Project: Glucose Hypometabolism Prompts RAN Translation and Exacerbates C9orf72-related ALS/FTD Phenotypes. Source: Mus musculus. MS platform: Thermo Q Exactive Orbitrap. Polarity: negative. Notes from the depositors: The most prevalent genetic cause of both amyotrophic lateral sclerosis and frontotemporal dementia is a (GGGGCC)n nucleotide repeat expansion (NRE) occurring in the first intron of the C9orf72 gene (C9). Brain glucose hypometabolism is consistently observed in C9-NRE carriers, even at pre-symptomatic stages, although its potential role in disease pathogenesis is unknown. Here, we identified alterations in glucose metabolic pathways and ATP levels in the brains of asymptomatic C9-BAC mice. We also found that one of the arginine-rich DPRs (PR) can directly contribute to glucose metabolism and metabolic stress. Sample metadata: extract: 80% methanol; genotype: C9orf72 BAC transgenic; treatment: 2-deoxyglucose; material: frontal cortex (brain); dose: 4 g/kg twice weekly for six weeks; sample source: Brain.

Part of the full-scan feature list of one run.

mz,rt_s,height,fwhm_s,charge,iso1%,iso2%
201.088,438,3.4e5,11,-,-,-
169.098,438,2.3e5,15,-,-,-
192.023,438,1.4e5,53,-,-,-
174.041,438,1.4e5,31,-,-,-
144.030,438,1.1e5,47,-,-,-
153.028,438,1.0e5,16,-,-,-
261.084,438,9.4e4,8,-,-,-
217.014,438,8.0e4,12,-,-,-
119.046,438,7.8e4,12,-,-,-
269.125,438,7.6e4,11,-,-,-
215.994,438,7.4e4,21,-,-,-
100.985,438,7.2e4,12,-,-,-
225.088,438,7.1e4,19,-,-,-
220.996,438,6.9e4,46,-,-,-
118.051,438,6.7e4,16,-,-,-
138.987,438,5.1e4,33,-,-,-
131.065,438,5.1e4,10,-,-,-
276.102,438,5.1e4,5,-,-,-
271.105,438,4.4e4,34,-,-,-
215.067,438,4.2e4,9,-,-,-
138.056,438,4.2e4,38,-,-,-
260.100,438,3.9e4,6,-,-,-
180.066,438,3.4e4,34,-,-,-
222.991,439,3.9e5,12,-,-,-
218.006,439,1.7e5,54,-,-,-
194.053,439,1.7e5,25,-,-,-
110.958,439,1.3e5,13,-,-,-
252.022,439,8.0e4,8,-,-,-
187.047,439,7.1e4,7,-,-,-
141.030,439,6.8e4,26,-,-,-
100.040,439,6.3e4,11,-,-,-
407.175,439,5.8e4,14,-,-,-
151.026,439,4.5e4,19,-,-,-
235.042,439,4.3e4,12,-,-,-
457.187,439,4.1e4,13,-,-,-
185.045,439,4.1e4,50,-,-,-
202.047,439,3.8e4,8,-,-,-
144.975,439,3.2e4,9,-,-,-
203.103,440,3.2e5,13,-,-,-
131.063,440,1.8e5,13,-,-,-
124.001,440,1.1e5,19,-,-,-
127.004,440,8.9e4,55,-,-,-
301.163,440,8.0e4,10,-,-,-
429.604,440,7.9e4,7,-,-,-
293.122,440,7.3e4,17,-,-,-
262.093,440,7.2e4,14,-,-,-
347.146,440,6.0e4,8,-,-,-
205.065,440,5.6e4,8,-,-,-
184.061,440,5.5e4,74,-,-,-
167.002,440,5.2e4,18,-,-,-
289.047,440,5.1e4,14,-,-,-
118.014,440,5.1e4,29,-,-,-
167.046,440,4.8e4,133,-,-,-
174.077,440,4.2e4,15,-,-,-
229.025,440,3.9e4,8,-,-,-
369.189,440,3.9e4,14,-,-,-
106.981,440,3.9e4,13,-,-,-
139.040,440,3.3e4,35,-,-,-
253.019,441,2.8e5,11,-,-,-
429.148,441,2.4e5,11,1,22,-
294.993,441,1.7e5,14,-,-,-
181.009,441,7.4e4,18,-,-,-
326.081,441,5.9e4,12,-,-,-
262.115,441,5.8e4,7,-,-,-
199.170,441,4.8e4,38,-,-,-
186.077,441,4.1e4,16,-,-,-
227.201,441,3.7e4,31,-,-,-
157.006,441,3.7e4,38,-,-,-
181.062,441,3.3e4,23,-,-,-
334.078,443,3.9e5,10,1,15,-
145.050,443,2.5e5,30,-,-,-
214.984,443,1.2e5,16,-,-,-
283.141,443,8.1e4,10,-,-,-
165.067,443,6.1e4,45,-,-,-
305.023,443,5.3e4,26,-,-,-
185.057,443,4.8e4,17,-,-,-
239.140,443,4.2e4,35,-,-,-
178.051,443,3.7e4,37,-,-,-
120.996,443,3.2e4,12,-,-,-
149.045,444,2.0e5,20,-,-,-
322.136,444,2.0e5,7,-,-,-
543.202,444,1.3e5,14,1,18,-
209.066,444,1.0e5,19,-,-,-
125.900,444,8.5e4,6,-,-,-
351.104,444,8.4e4,11,-,-,-
244.130,444,7.7e4,10,-,-,-
380.178,444,7.6e4,10,-,-,-
139.007,444,6.4e4,23,-,-,-
728.151,444,5.5e4,10,-,-,-
127.051,444,5.5e4,46,-,-,-
124.007,444,5.1e4,29,-,-,-
227.104,444,4.7e4,15,-,-,-
426.161,444,4.7e4,10,-,-,-
313.004,444,4.3e4,12,-,-,-
159.041,444,3.7e4,18,-,-,-
198.041,444,3.5e4,7,-,-,-
193.024,444,3.3e4,38,-,-,-
214.833,444,3.1e4,28,-,-,-
85.029,445,4.0e5,34,-,-,-
161.068,445,2.0e5,11,-,-,-
299.006,445,1.9e5,26,-,-,-
181.072,445,1.2e5,11,-,-,-
349.058,445,9.5e4,11,-,-,-
83.014,445,9.0e4,34,-,-,-
321.063,445,6.5e4,8,-,-,-
215.082,445,6.4e4,13,-,-,-
165.040,445,5.7e4,35,-,-,-
121.050,445,5.7e4,10,-,-,-
191.006,445,5.2e4,5,-,-,-
293.997,445,4.9e4,11,-,-,-
171.077,445,4.9e4,53,-,-,-
172.061,445,4.2e4,96,-,-,-
172.025,445,3.7e4,40,-,-,-
159.102,445,3.2e4,48,-,-,-
256.995,445,3.1e4,18,-,-,-
303.167,445,3.0e4,5,-,-,-
381.009,446,5.1e4,24,-,-,-
361.125,446,4.1e4,9,-,-,-
240.969,446,4.0e4,47,-,-,-
119.039,446,3.7e4,23,-,-,-
179.045,446,2.9e4,127,-,-,-
148.007,447,2.5e5,11,-,-,-
224.063,447,2.2e5,10,-,-,-
201.025,447,1.8e5,114,-,-,-
169.062,447,1.7e5,10,-,-,-
164.986,447,1.4e5,12,-,-,-
223.020,447,1.2e5,28,-,-,-
250.057,447,8.4e4,33,-,-,-
161.009,447,7.9e4,33,-,-,-
137.986,447,5.4e4,27,-,-,-
173.082,447,4.1e4,39,-,-,-
141.056,447,3.6e4,41,-,-,-
212.835,447,3.4e4,21,-,-,-
141.022,447,3.1e4,6,-,-,-
145.014,449,3.1e5,33,-,-,-
189.004,449,2.7e5,33,-,-,-
364.052,449,2.3e5,27,1,15,-
190.072,449,2.0e5,9,-,-,-
216.087,449,1.2e5,11,-,-,-
170.997,449,1.1e5,92,-,-,-
251.041,449,6.0e4,26,-,-,-
408.114,449,5.0e4,7,-,-,-
175.013,449,4.7e4,28,-,-,-
357.125,449,4.6e4,13,-,-,-
384.050,449,4.5e4,20,-,-,-
215.089,450,2.8e5,13,-,-,-
417.146,450,1.6e5,12,-,-,-
340.034,450,1.4e5,11,-,-,-
365.157,450,1.0e5,10,-,-,-
382.062,450,7.4e4,27,-,-,-
493.132,450,4.7e4,11,-,-,-
377.098,450,4.2e4,12,-,-,-
382.099,450,3.5e4,5,-,-,-
374.992,450,3.2e4,16,-,-,-
361.089,450,3.1e4,10,-,-,-
161.035,450,3.1e4,38,-,-,-
141.011,450,3.0e4,29,-,-,-
226.012,451,3.6e5,25,-,-,-
338.118,451,3.4e5,11,-,-,-
148.043,451,3.1e5,4,-,-,-
465.133,451,6.4e4,12,-,-,-
328.093,451,5.2e4,9,-,-,-
139.999,451,4.3e4,35,-,-,-
499.149,451,4.2e4,14,-,-,-
449.138,451,4.1e4,10,-,-,-
467.149,451,4.0e4,11,-,-,-
134.865,451,4.0e4,29,-,-,-
442.147,452,2.0e5,9,-,-,-
479.211,452,1.8e5,12,1,20,-
167.017,452,3.8e4,7,-,-,-
255.012,452,3.0e4,20,-,-,-
253.031,454,1.9e5,25,-,-,-
190.018,454,1.1e5,12,-,-,-
256.970,454,9.7e4,12,-,-,-
382.045,454,6.3e4,11,-,-,-
280.103,454,5.3e4,7,-,-,-
229.000,454,4.9e4,17,-,-,-
359.083,454,4.8e4,9,-,-,-
119.030,454,4.1e4,5,-,-,-
187.072,454,3.9e4,16,-,-,-
98.967,454,3.5e4,25,-,-,-
166.010,454,3.1e4,9,-,-,-
82.954,455,3.9e5,15,-,-,-
358.045,455,3.1e5,10,1,11,-
383.046,455,2.6e5,22,-,-,-
84.951,455,1.4e5,12,-,-,-
276.978,455,1.3e5,11,-,-,-
228.009,455,1.2e5,25,-,-,-
209.030,455,1.1e5,37,-,-,-
256.059,455,1.0e5,15,-,-,-
220.082,455,1.0e5,23,-,-,-
229.996,455,8.8e4,21,-,-,-
132.982,455,6.2e4,22,-,-,-
343.125,455,4.5e4,12,-,-,-
273.997,455,3.5e4,10,-,-,-
304.044,455,3.3e4,6,-,-,-
302.099,456,2.2e5,12,1,12,-
149.944,456,4.7e4,35,-,-,-
258.056,456,3.8e4,16,-,-,-
364.093,456,3.3e4,10,-,-,-
258.967,456,3.1e4,9,-,-,-
313.115,457,1.8e5,11,1,17,-
365.089,457,1.1e5,14,-,-,-
285.085,457,1.1e5,11,-,-,-
457.180,457,9.4e4,10,-,-,-
424.173,457,9.0e4,10,-,-,-
381.031,457,6.4e4,18,-,-,-
310.119,457,3.3e4,6,-,-,-
223.082,458,2.4e5,15,1,10,-
174.992,458,2.0e5,40,-,-,-
225.098,458,1.5e5,11,-,-,-
283.078,458,1.1e5,16,-,-,-
201.053,458,1.1e5,10,-,-,-
206.049,458,1.1e5,10,-,-,-
280.109,458,1.0e5,7,-,-,-
372.093,458,8.6e4,14,1,24,-
230.046,458,8.3e4,9,-,-,-
153.030,458,8.1e4,34,-,-,-
355.120,458,6.8e4,10,-,-,-
163.061,458,5.8e4,38,-,-,-
258.075,458,5.7e4,11,-,-,-
314.128,458,4.8e4,7,-,-,-
269.050,458,4.3e4,16,-,-,-
339.146,458,4.3e4,9,-,-,-
402.140,458,4.1e4,11,-,-,-
194.906,458,3.8e4,20,-,-,-
347.135,458,3.0e4,5,-,-,-
355.067,460,3.9e5,12,1,19,-
135.045,460,9.0e4,33,-,-,-
232.979,460,7.5e4,23,-,-,-
163.040,460,6.1e4,22,-,-,-
208.934,460,5.8e4,12,-,-,-
235.953,460,4.4e4,11,-,-,-
149.024,460,4.3e4,47,-,-,-
369.133,460,4.0e4,9,-,-,-
306.033,460,3.4e4,5,-,-,-
141.023,460,3.2e4,17,-,-,-
109.029,460,3.0e4,33,-,-,-
222.098,461,1.9e5,17,-,-,-
194.997,461,1.1e5,11,-,-,-
285.093,461,5.9e4,21,-,-,-
284.267,461,3.7e4,34,-,-,-
208.028,461,3.7e4,7,-,-,-
173.957,461,3.3e4,12,-,-,-
124.040,462,3.8e5,50,1,11,-
132.868,462,6.5e4,39,-,-,-
370.115,462,5.8e4,10,-,-,-
193.072,462,5.1e4,11,-,-,-
119.039,462,3.7e4,27,-,-,-
103.957,462,3.0e4,28,-,-,-
322.060,463,2.6e5,14,1,14,-
339.086,463,8.9e4,13,-,-,-
427.116,463,7.2e4,10,-,-,-
400.125,463,5.4e4,7,-,-,-
287.051,463,4.7e4,10,-,-,-
199.072,463,4.0e4,12,-,-,-
342.050,463,3.8e4,6,-,-,-
119.030,463,3.4e4,8,-,-,-
385.147,465,3.9e5,10,1,13,-
447.159,465,6.9e4,12,-,-,-
150.023,465,6.5e4,10,-,-,-
209.012,465,4.8e4,17,-,-,-
243.062,466,4.3e5,13,1,9,-
352.088,466,3.7e5,10,1,11,-
408.179,466,6.6e4,14,-,-,-
350.109,466,5.2e4,13,-,-,-
145.087,466,3.2e4,34,-,-,-
361.125,466,3.1e4,8,-,-,-
352.140,467,3.4e5,12,-,-,-
294.993,467,2.3e5,12,-,-,-
334.078,467,1.4e5,11,-,-,-
393.101,467,1.1e5,17,-,-,-
293.997,467,6.9e4,11,-,-,-
382.115,467,5.8e4,8,-,-,-
351.104,467,4.4e4,6,-,-,-
421.100,468,1.2e5,13,-,-,-
146.046,468,7.3e4,23,-,-,-
74.025,468,6.4e4,14,-,-,-
378.110,468,4.0e4,10,-,-,-
350.143,468,3.8e4,5,-,-,-
550.213,468,3.4e4,16,-,-,-
185.118,468,3.2e4,31,-,-,-
283.068,468,3.2e4,10,-,-,-
333.116,468,3.2e4,10,-,-,-
345.114,469,4.0e5,19,1,13,-
443.163,469,1.5e5,12,-,-,-
125.900,469,1.2e5,30,-,-,-
225.060,469,1.0e5,18,-,-,-
132.054,469,8.8e4,11,-,-,-
240.063,469,6.2e4,11,-,-,-
143.102,469,5.3e4,11,-,-,-
445.160,469,4.9e4,11,-,-,-
189.040,469,4.1e4,13,-,-,-
674.286,469,3.8e4,10,-,-,-
280.103,469,3.7e4,14,-,-,-
163.003,469,3.2e4,40,-,-,-
213.026,469,3.1e4,48,-,-,-
335.154,471,2.3e5,12,-,-,-
156.001,471,1.2e5,45,-,-,-
815.380,471,7.4e4,11,1,42,-
163.025,471,5.3e4,17,-,-,-
361.088,471,5.3e4,11,-,-,-
373.195,471,5.1e4,13,-,-,-
551.251,471,4.2e4,8,-,-,-
693.286,471,3.4e4,8,-,-,-
225.007,472,3.3e5,10,-,-,-
249.095,472,3.2e5,11,-,-,-
611.283,472,3.1e5,12,1,19,-
377.106,472,2.8e5,14,-,-,-
114.031,472,2.7e5,12,-,-,-
100.051,472,2.7e5,12,-,-,-
395.117,472,2.5e5,14,-,-,-
144.054,472,2.1e5,12,-,-,-
671.305,472,1.5e5,10,1,20,-
877.380,472,1.3e5,12,1,34,-
267.082,472,5.3e4,13,-,-,-
875.400,472,4.6e4,7,-,-,-
262.528,472,4.3e4,6,-,-,-
210.012,472,4.3e4,5,-,-,-
625.197,472,4.0e4,12,-,-,-
292.101,472,3.0e4,7,-,-,-
350.179,473,1.7e5,8,-,-,-
338.109,473,9.3e4,8,-,-,-
287.122,473,8.2e4,11,-,-,-
220.105,473,6.4e4,11,-,-,-
413.127,473,5.2e4,11,-,-,-
85.004,473,5.1e4,13,-,-,-
320.098,473,4.6e4,6,-,-,-
327.056,473,4.5e4,11,-,-,-
317.083,473,4.2e4,8,-,-,-
429.155,473,3.6e4,17,-,-,-
470.182,473,3.5e4,10,-,-,-
421.180,473,3.2e4,6,-,-,-
192.998,474,1.9e5,12,-,-,-
367.014,474,1.5e5,8,-,-,-
146.082,474,1.4e5,11,-,-,-
213.004,474,5.4e4,21,-,-,-
328.045,474,5.2e4,5,-,-,-
274.112,474,4.8e4,10,-,-,-
189.057,474,4.5e4,5,-,-,-
493.083,474,3.4e4,7,-,-,-
899.362,474,3.3e4,12,-,-,-
287.989,475,3.8e5,21,-,-,-
135.027,475,1.9e5,12,-,-,-
211.008,475,1.9e5,11,-,-,-
497.218,475,1.5e5,7,-,-,-
217.083,475,1.2e5,11,-,-,-
673.284,475,1.1e5,13,-,-,-
192.002,475,6.1e4,8,-,-,-
150.056,475,5.2e4,47,-,-,-
508.711,475,5.0e4,7,-,-,-
122.025,477,2.4e5,7,-,-,-
294.118,477,1.2e5,11,-,-,-
271.975,477,8.2e4,8,-,-,-
301.056,477,7.0e4,8,-,-,-
695.266,477,6.1e4,8,-,-,-
385.025,477,5.2e4,7,-,-,-
317.051,477,2.9e4,10,-,-,-
233.077,478,1.5e5,9,-,-,-
489.190,478,1.0e5,20,-,-,-
289.037,478,9.5e4,23,-,-,-
143.046,478,9.4e4,12,-,-,-
323.132,479,1.9e5,11,-,-,-
549.210,479,1.7e5,19,-,-,-
125.900,479,1.2e5,6,-,-,-
391.139,479,1.1e5,7,-,-,-
151.051,479,7.5e4,13,-,-,-
134.030,479,7.0e4,18,-,-,-
269.125,479,4.1e4,9,-,-,-
293.033,480,2.2e5,8,-,-,-
437.186,480,1.0e5,8,-,-,-
310.114,480,8.3e4,8,-,-,-
186.692,480,3.4e4,11,-,-,-
375.124,480,3.0e4,9,-,-,-
185.012,481,2.2e5,11,-,-,-
925.708,481,1.4e5,12,-,-,-
133.031,481,9.3e4,23,-,-,-
217.011,481,8.0e4,8,-,-,-
272.972,481,7.4e4,11,-,-,-
277.024,483,2.8e5,9,-,-,-
126.998,483,2.3e5,12,-,-,-
186.975,483,2.1e5,13,-,-,-
187.111,483,1.5e5,12,-,-,-
298.989,483,1.2e5,12,-,-,-
290.983,483,1.1e5,23,-,-,-
223.009,483,5.1e4,8,-,-,-
185.979,483,3.8e4,11,-,-,-
71.014,484,3.4e5,18,-,-,-
188.049,484,2.3e5,13,-,-,-
187.109,484,2.2e5,12,-,-,-
207.051,484,2.0e5,33,-,-,-
187.030,484,1.8e5,14,-,-,-
177.957,484,1.5e5,18,-,-,-
169.087,484,1.5e5,12,-,-,-
186.113,484,4.8e4,14,-,-,-
201.057,484,3.0e4,20,-,-,-
313.114,485,2.2e5,14,-,-,-
269.979,485,1.9e5,21,-,-,-
189.004,485,1.6e5,35,-,-,-
114.024,485,1.6e5,20,-,-,-
